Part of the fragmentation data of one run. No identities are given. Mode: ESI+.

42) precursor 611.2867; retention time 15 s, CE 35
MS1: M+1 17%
strong (>30%): 397.3220 398.3032 448.2948 449.2739
medium (5-30%): 195.1212 196.1499 236.2066 365.2850 366.2977 368.2445 369.2713 399.2622 436.2017 437.2034 450.2612 578.2302 579.2321
weak (<5%): 593.2430

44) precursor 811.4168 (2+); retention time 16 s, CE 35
strong (>30%): 680.1544 736.6736
medium (5-30%): 665.9474 666.6845 680.9872 722.6882 737.4007 788.2251 789.0976 793.4770 801.8766 1065.4745 1066.5056 1164.5354 1165.5544 1222.5991
weak (<5%): 723.4764 728.1555 1166.5552 1221.6930

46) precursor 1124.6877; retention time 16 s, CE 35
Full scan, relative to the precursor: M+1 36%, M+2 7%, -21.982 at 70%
strong (>30%): 1065.6320 1066.6368
medium (5-30%): 994.4647 995.5231 1105.6370 1106.6248

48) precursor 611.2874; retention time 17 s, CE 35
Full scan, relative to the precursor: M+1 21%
strong (>30%): 397.2889 398.2879 399.3047 448.2287 449.2890 450.3511
medium (5-30%): 195.0675 196.1650 365.2429 366.2335 367.3019 369.2302 436.2407 437.1381 438.1697 578.3341 579.2943
weak (<5%): 236.2745 368.2192 593.2153

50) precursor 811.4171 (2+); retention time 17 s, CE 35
strong (>30%): 680.1396 736.5928
medium (5-30%): 665.8876 666.5510 681.0233 722.3878 723.0823 728.0521 737.4500 788.1416 793.2068 801.9041 1065.5126 1164.4832 1165.5856 1221.5251
weak (<5%): 1222.5334

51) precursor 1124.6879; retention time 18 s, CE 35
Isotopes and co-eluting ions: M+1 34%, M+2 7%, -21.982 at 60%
strong (>30%): 1065.5970 1066.5925
medium (5-30%): 994.5305 995.5750 1105.6245 1106.6267
weak (<5%): 1038.6853 1096.5590

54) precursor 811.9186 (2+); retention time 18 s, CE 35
strong (>30%): 680.2855 736.9695
medium (5-30%): 666.2021 681.0240 722.7841 723.5897 738.1379 788.4950 802.2247 1066.5299 1164.6346 1165.5693 1222.6239
weak (<5%): 1166.5796

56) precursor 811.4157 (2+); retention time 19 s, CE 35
strong (>30%): 680.1137 736.6110
medium (5-30%): 666.0876 681.0303 722.6246 737.4696 787.8013 788.5248 793.1699 1065.4301 1164.5374 1165.5757 1221.6104
weak (<5%): 1066.5673 1222.6255

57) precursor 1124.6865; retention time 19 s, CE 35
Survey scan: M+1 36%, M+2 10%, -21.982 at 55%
strong (>30%): 1065.5892 1066.6144
medium (5-30%): 995.6067 1105.6741 1106.6943

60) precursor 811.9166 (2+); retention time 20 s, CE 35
strong (>30%): 680.2255 736.8098 737.5173
medium (5-30%): 666.2517 667.0392 681.0225 722.8082 723.5253 788.3422 788.9882 793.6306 794.4429 802.1940 1065.6130 1066.6161 1164.4989 1165.5422 1166.5459 1222.6184
weak (<5%): 728.5522

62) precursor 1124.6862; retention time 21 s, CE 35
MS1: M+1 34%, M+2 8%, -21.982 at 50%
strong (>30%): 1066.6626
medium (5-30%): 995.5592 1065.8270 1106.6794
weak (<5%): 1105.9138

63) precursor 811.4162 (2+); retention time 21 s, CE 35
strong (>30%): 680.4772 736.6151
medium (5-30%): 665.8267 666.5034 679.8528 722.6625 728.0386 737.4698 788.0632 788.9350 793.1808 794.0159 801.8540 1065.5288 1164.5374 1165.5630 1221.6307
weak (<5%): 994.5085 1066.5115 1222.6792

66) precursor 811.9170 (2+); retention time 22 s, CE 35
strong (>30%): 680.9286 736.7163 737.3502 788.7888
medium (5-30%): 666.7144 680.1915 722.8549 723.5862 728.0213 738.1022 789.5887 793.8586 1066.5820 1164.4156 1165.5370 1166.5586 1167.6289 1222.6904 1223.5955
weak (<5%): 728.9755 794.7299 994.7090 995.5862

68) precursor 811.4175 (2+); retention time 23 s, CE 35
strong (>30%): 680.4922 736.2966 736.9675
medium (5-30%): 666.2133 679.7834 722.7430 727.7503 737.9415 788.2099 789.0428 793.1845 793.9993 801.7264 1065.5107 1066.5149 1164.5527 1165.5035 1166.5707 1221.5420 1222.5728
weak (<5%): 723.6431 994.4446

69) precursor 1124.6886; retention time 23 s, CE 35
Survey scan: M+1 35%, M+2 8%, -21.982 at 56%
strong (>30%): 1065.7303 1066.6407
medium (5-30%): 995.5547 1105.7251 1106.6392

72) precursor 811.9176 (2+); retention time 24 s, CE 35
strong (>30%): 680.3166 736.8295 737.5050
medium (5-30%): 666.3245 681.0070 722.8809 723.5856 728.5909 788.3105 789.0349 793.7108 802.2805 1066.4850 1164.5006 1165.5321 1166.5571 1222.5769
weak (<5%): 667.0611 794.5115 1065.4366

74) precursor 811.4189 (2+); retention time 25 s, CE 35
strong (>30%): 680.2274 736.8697
medium (5-30%): 666.1891 680.9639 722.7028 737.8297 788.3224 789.1074 793.6585 1066.5857 1164.4529 1165.5146 1166.5316 1222.5898
weak (<5%): 667.0923 723.4604 1065.5680

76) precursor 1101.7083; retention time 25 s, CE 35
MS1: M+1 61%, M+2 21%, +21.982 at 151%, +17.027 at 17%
strong (>30%): 665.2306
medium (5-30%): 339.1616 485.3293 486.3380 607.4318 647.2308 891.4822 892.3712 1043.4000 1083.5219
weak (<5%): 504.1990 970.4622

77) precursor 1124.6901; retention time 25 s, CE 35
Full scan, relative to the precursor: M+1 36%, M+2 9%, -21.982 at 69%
strong (>30%): 1065.6279 1066.6024
medium (5-30%): 994.5404 995.5885 1105.6765 1106.6573

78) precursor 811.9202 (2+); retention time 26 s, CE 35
strong (>30%): 680.2260 680.9698 736.7380 737.4966
medium (5-30%): 666.2911 723.0569 728.2808 788.6442 793.6266 794.3080 802.1867 1066.4677 1164.5233 1165.5686 1166.5853 1222.5658
weak (<5%): 1065.5873 1223.6445

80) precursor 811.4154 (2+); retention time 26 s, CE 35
strong (>30%): 680.4246 737.0006
medium (5-30%): 666.1603 679.7868 722.8405 736.3366 737.9647 788.5732 793.6845 1066.5627 1164.7061 1165.5531 1166.6102 1222.4965
weak (<5%): 728.3404

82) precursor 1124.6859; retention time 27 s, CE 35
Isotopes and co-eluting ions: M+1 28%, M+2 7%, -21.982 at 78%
strong (>30%): 1065.6346 1066.6215
medium (5-30%): 994.6263 995.7266 1105.6381 1106.6168
weak (<5%): 1096.6450

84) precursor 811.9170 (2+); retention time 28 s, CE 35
strong (>30%): 680.2444 736.7840 737.4974
medium (5-30%): 666.2626 666.9932 681.0347 722.9858 728.1401 788.3403 789.0690 793.9562 1066.4757 1164.5188 1165.5574 1166.5342 1222.5702
weak (<5%): 802.6273

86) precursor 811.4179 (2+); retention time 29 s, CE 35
strong (>30%): 679.8346 680.4829 736.2921 737.0064
medium (5-30%): 666.1270 722.7212 727.7153 788.1079 789.0004 793.2261 794.0271 801.7221 994.4693 1065.4982 1066.4756 1164.5237 1165.5774 1166.4700 1221.5557 1222.5762
weak (<5%): 723.5157 728.4921 995.4546

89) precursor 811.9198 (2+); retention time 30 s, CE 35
strong (>30%): 680.7982 736.7124 737.4473
medium (5-30%): 666.6365 680.1299 681.4742 722.7172 723.5339 728.6004 788.9327 793.7806 794.4548 802.5760 1066.5037 1165.5594 1166.5675 1223.6416
weak (<5%): 665.8565 1067.4006 1164.4607 1222.8575

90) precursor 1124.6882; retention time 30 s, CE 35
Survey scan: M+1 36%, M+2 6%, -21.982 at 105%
strong (>30%): 1065.6459 1066.6110
medium (5-30%): 994.7876 1105.7363 1106.6570
weak (<5%): 995.6392 1038.6847

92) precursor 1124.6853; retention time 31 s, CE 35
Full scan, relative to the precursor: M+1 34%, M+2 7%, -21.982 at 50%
strong (>30%): 1066.6401
medium (5-30%): 995.5881 1065.8442 1096.5591 1105.9626 1106.6970
weak (<5%): 1038.7040

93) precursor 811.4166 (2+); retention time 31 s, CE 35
strong (>30%): 680.4750 736.6050
medium (5-30%): 666.1700 679.8616 722.3930 723.0798 727.7109 737.4395 788.1736 793.8854 1065.5212 1066.4856 1164.5179 1165.5460 1221.6150 1222.5500
weak (<5%): 789.0631 793.0911 801.7138

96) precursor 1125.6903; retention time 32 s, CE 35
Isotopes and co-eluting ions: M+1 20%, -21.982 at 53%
strong (>30%): 1066.5967 1067.6219
medium (5-30%): 995.6023 996.5778 1106.6672 1107.6392

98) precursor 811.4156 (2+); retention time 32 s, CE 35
strong (>30%): 736.5983
medium (5-30%): 666.0756 679.8284 680.4998 722.6705 737.4543 787.8242 788.5409 793.1646 793.9944 801.7324 1065.4076 1164.5718 1165.5680 1221.6266
weak (<5%): 1066.4847 1166.5693 1222.6112

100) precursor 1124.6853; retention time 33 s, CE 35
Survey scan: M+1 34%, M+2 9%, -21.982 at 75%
strong (>30%): 1065.6206 1066.6278
medium (5-30%): 994.5707 995.5804 1105.6337 1106.6035

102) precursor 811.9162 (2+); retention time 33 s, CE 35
strong (>30%): 680.2037 680.9199 736.7648 737.4764 788.5944
medium (5-30%): 666.2274 667.0145 722.7900 723.6672 728.0917 789.4728 793.6198 794.3513 802.7109 1065.4828 1066.4818 1164.4583 1165.5378 1166.5157 1222.4460 1223.5325
weak (<5%): 729.0485 995.3842

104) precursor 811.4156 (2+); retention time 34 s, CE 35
strong (>30%): 680.1257 736.7040
medium (5-30%): 666.4627 681.0085 722.7414 737.5294 787.8454 788.5749 793.1854 794.0433 1065.4946 1066.5367 1164.5144 1165.5427 1221.6145
weak (<5%): 665.8295 727.7675 1222.5283

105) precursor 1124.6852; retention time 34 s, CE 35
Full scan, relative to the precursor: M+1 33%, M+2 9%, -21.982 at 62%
strong (>30%): 1065.6406 1066.6106
medium (5-30%): 994.6023 995.6003 1105.7157 1106.6594
weak (<5%): 1038.6761

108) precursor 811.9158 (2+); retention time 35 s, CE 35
strong (>30%): 680.2894 736.8632
medium (5-30%): 666.6313 681.1097 723.0156 737.5468 788.5427 793.6995 802.2297 1066.4736 1164.4880 1165.5168 1166.5509 1222.5646
weak (<5%): 665.9551 728.5579

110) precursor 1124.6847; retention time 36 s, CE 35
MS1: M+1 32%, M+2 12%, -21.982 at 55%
strong (>30%): 1065.6117 1066.6167
medium (5-30%): 995.5630 1105.6437 1106.5918
weak (<5%): 994.5605 1038.7615

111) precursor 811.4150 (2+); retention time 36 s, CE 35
strong (>30%): 680.1198 736.6534
medium (5-30%): 666.1420 680.9261 722.7375 737.4778 787.8316 788.4959 793.2723 794.0207 1065.4856 1164.5896 1165.5652 1221.5404 1222.5214
weak (<5%): 727.7488 1066.4788

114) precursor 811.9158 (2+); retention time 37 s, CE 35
strong (>30%): 680.2493 736.8423 737.5555
medium (5-30%): 666.6591 681.0317 723.1160 728.2656 788.3349 789.0267 793.6525 794.4698 802.2786 1066.4788 1164.6376 1165.5964 1166.6010 1222.6453

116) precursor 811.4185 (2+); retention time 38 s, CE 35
strong (>30%): 680.0847 736.5778
medium (5-30%): 666.0645 680.9297 722.6389 737.4128 788.1625 793.5396 1065.5140 1164.5603 1165.5503 1221.5916
weak (<5%): 727.7359 802.0801 1066.4718 1222.5864

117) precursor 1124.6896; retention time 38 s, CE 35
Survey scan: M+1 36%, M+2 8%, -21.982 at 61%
strong (>30%): 1066.6567
medium (5-30%): 995.7960 1065.7878 1106.6232
weak (<5%): 1038.6860

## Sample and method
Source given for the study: Brassica oleracea var. capitata
Instrument: LTQ-FT (Thermo Fisher Scientific)
Sample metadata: organism: Brassica oleracea var. capitata; cultivar: Kanpachi; tissue: leaf
Study: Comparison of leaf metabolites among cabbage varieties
